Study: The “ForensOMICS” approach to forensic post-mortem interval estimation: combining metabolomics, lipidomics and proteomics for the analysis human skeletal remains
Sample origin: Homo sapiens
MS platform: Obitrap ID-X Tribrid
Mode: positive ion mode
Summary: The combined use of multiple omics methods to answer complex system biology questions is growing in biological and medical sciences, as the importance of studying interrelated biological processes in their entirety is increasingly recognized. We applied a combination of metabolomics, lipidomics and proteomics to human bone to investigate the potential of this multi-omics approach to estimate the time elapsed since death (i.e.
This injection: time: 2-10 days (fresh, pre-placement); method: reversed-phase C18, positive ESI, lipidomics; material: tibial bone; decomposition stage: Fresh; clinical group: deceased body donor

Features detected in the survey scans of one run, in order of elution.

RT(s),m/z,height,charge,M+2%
401,635.5243,9.1e5,1,-
401,768.6341,9.1e5,-,-
401,735.0225,8.8e5,-,-
401,646.9703,8.5e5,-,-
401,537.6764,7.2e5,-,-
401,602.9440,7.2e5,-,-
401,469.8629,7.1e5,-,-
401,687.9339,6.9e5,-,-
401,819.5097,6.8e5,-,-
401,717.5217,6.8e5,-,-
401,469.3933,6.7e5,-,-
401,888.6923,6.7e5,-,-
401,598.4198,6.6e5,-,-
401,617.5140,6.5e5,-,-
401,716.5516,6.3e5,-,-
401,783.6533,6.2e5,-,-
401,984.8021,6.0e5,-,-
401,564.0717,5.8e5,-,-
402,554.3933,5.8e5,-,-
403,902.1261,1.9e6,-,-
403,636.4462,1.4e6,-,-
403,983.7937,1.1e6,-,-
403,466.4105,9.8e5,-,-
403,832.6678,8.0e5,-,-
403,612.7610,8.0e5,-,-
403,881.1164,6.9e5,-,-
403,624.9571,6.8e5,-,-
403,656.5310,6.7e5,-,-
403,959.7285,6.1e5,-,-
404,538.0109,5.9e5,-,-
405,794.6498,1.1e6,-,-
405,804.6355,7.6e5,-,-
405,523.3355,6.9e5,-,-
405,866.5992,6.4e5,-,-
406,717.5904,1.6e6,1,-
406,932.7178,1.3e6,-,-
406,612.4267,7.9e5,-,-
406,941.7828,7.3e5,-,-
406,937.6716,6.7e5,-,-
406,909.6228,6.5e5,-,-
406,968.1656,6.3e5,-,-
406,1022.8213,6.0e5,-,-
406,594.9466,7.2e5,-,-
407,492.4780,3.0e6,1,-
407,967.7987,1.9e6,1,-
407,827.6789,1.7e6,-,-
407,989.7823,1.3e6,-,-
407,986.7639,1.0e6,1,-
407,532.4702,8.7e5,-,-
407,795.6528,6.7e5,-,-
407,601.4703,6.4e5,-,-
407,859.1032,6.4e5,-,-
407,1170.8553,6.4e5,-,-
407,510.4365,6.3e5,-,-
407,1126.8293,6.2e5,-,-
407,643.9078,6.1e5,-,-
407,819.5103,5.8e5,-,-
407,666.4660,5.8e5,-,-
407,779.0486,5.7e5,-,-
409,727.5725,2.0e6,-,-
409,971.7521,1.4e6,1,-
409,878.7075,6.4e5,-,-
409,995.8301,5.9e5,-,-
409,559.4382,6.7e5,-,-
410,652.4493,1.0e6,1,-
410,631.4958,1.5e6,1,-
410,586.4384,1.2e6,1,-
411,803.6000,1.2e6,1,-
411,640.5872,7.3e5,-,-
411,994.8239,1.1e6,-,-
413,726.5860,6.8e5,-,-
414,518.4935,2.8e6,1,-
414,720.5539,2.0e6,1,15
414,698.5563,1.4e6,1,-
414,558.4857,9.5e5,1,-
414,913.7503,6.5e5,-,-
415,740.6178,1.0e6,-,-
415,820.6660,6.5e5,-,-
416,537.1661,1.8e6,-,-
416,538.1638,1.2e6,-,-
416,993.8140,1.1e6,-,-
416,859.1031,7.3e5,-,-
416,866.5990,6.6e5,-,-
417,810.6803,2.9e6,1,-
417,747.5700,1.1e6,-,-
417,666.1311,7.4e5,-,-
417,731.9600,6.9e5,-,-
417,665.9211,6.8e5,-,-
417,819.5101,6.1e5,-,-
418,766.5747,1.2e6,1,-
418,739.5729,9.1e5,1,-
419,680.8063,6.2e5,-,-
419,782.6497,2.2e6,1,-
419,787.6049,1.2e6,-,-
419,752.6028,9.9e5,-,-
419,493.6506,5.7e5,3,-
420,998.2881,5.7e5,-,-
422,880.6144,1.6e6,-,-
422,680.5822,1.6e6,1,-
422,708.5112,1.4e6,1,-
422,946.6548,9.2e5,-,-
422,629.4695,9.1e5,-,-
422,536.4034,8.9e5,-,-
422,581.7023,7.5e5,-,-
422,910.1240,7.4e5,-,-
422,757.0356,7.3e5,-,-
422,692.5586,7.3e5,-,-
422,811.6051,6.9e5,-,-
422,567.0272,6.8e5,3,-
422,754.6177,6.7e5,-,-
422,797.9988,6.6e5,-,-
422,967.6632,6.5e5,-,-
422,624.9571,6.4e5,-,-
422,999.2893,6.4e5,-,-
422,552.3520,6.4e5,-,-
422,627.1020,6.3e5,-,-
422,510.4365,5.9e5,-,-
422,820.0121,5.9e5,-,-
422,599.3799,5.9e5,-,-
422,673.4953,5.9e5,-,-
422,642.1119,5.8e5,-,-
422,716.5533,5.7e5,-,-
422,836.5883,1.8e6,-,-
422,834.6815,1.5e6,1,-
422,813.6203,1.1e6,1,-
422,651.4557,8.6e5,-,-
422,731.6058,6.3e5,-,-
423,539.7183,6.2e5,-,-
424,972.7829,7.1e5,-,-
424,596.4880,6.1e5,-,-
424,612.5044,5.6e5,-,-
427,985.7304,7.4e5,-,-
427,627.4364,7.3e5,-,-
427,806.6129,7.0e5,-,-
427,703.5755,5.9e5,-,-
428,782.6134,3.1e6,1,-
428,768.5914,2.9e6,1,-
428,980.7736,2.6e6,1,-
428,611.4645,2.0e6,1,-
428,806.6504,2.0e6,1,-
428,790.5874,1.4e6,-,-
428,812.6594,1.4e6,-,-
428,976.7439,1.2e6,-,-
428,771.6164,1.0e6,-,-
428,797.6672,9.9e5,-,-
428,933.7196,7.1e5,-,-
428,846.6498,6.8e5,-,-
428,800.6541,6.4e5,-,-
428,995.7550,5.7e5,-,-
428,1002.7602,5.7e5,-,-
428,952.7420,2.8e6,1,-
428,794.6080,2.6e6,-,-
428,954.7575,2.5e6,1,-
428,978.7584,2.4e6,1,-
428,784.6280,2.3e6,1,22
428,822.6444,2.2e6,1,-
428,780.6344,2.1e6,1,-
428,961.7504,1.6e6,-,-
428,868.7186,1.6e6,-,-
428,724.5722,1.3e6,1,-
428,813.6625,1.3e6,1,-
428,956.7726,1.3e6,1,-
428,970.7462,1.2e6,-,-
428,827.6786,1.2e6,-,-
428,750.5877,1.2e6,1,-
428,865.6944,1.2e6,-,-
428,718.5742,1.1e6,1,-
428,714.5879,1.1e6,-,-
428,958.7330,1.1e6,1,-
428,996.7651,1.0e6,-,-
428,698.5551,1.0e6,-,-
428,787.5691,1.0e6,1,-
428,756.5980,9.8e5,1,-
428,831.5945,9.3e5,-,-
428,856.6839,7.6e5,1,-
428,1008.8038,7.5e5,1,-
428,929.7450,7.4e5,-,-
428,854.6666,7.1e5,-,-
428,880.6851,6.7e5,-,-
428,870.7272,5.9e5,-,-
428,761.5511,5.8e5,-,-
429,670.5254,3.0e6,1,-
429,606.5093,1.4e6,1,-
429,826.6385,1.3e6,1,-
429,672.5378,1.1e6,-,-
429,983.7935,1.1e6,-,-
429,836.6596,1.0e6,1,-
429,672.5775,7.6e5,-,-
429,928.7359,7.6e5,-,-
429,942.7399,7.5e5,-,-
429,998.7812,6.1e5,-,-
430,882.7013,1.8e6,1,-
430,820.6292,8.2e5,-,-
430,808.6289,1.9e6,1,-
430,675.4802,1.4e6,-,-
430,1012.8010,1.1e6,1,-
430,885.7183,1.0e6,1,-
430,977.7440,8.4e5,-,-
430,1004.7744,7.8e5,-,-
430,764.5570,6.0e5,-,-
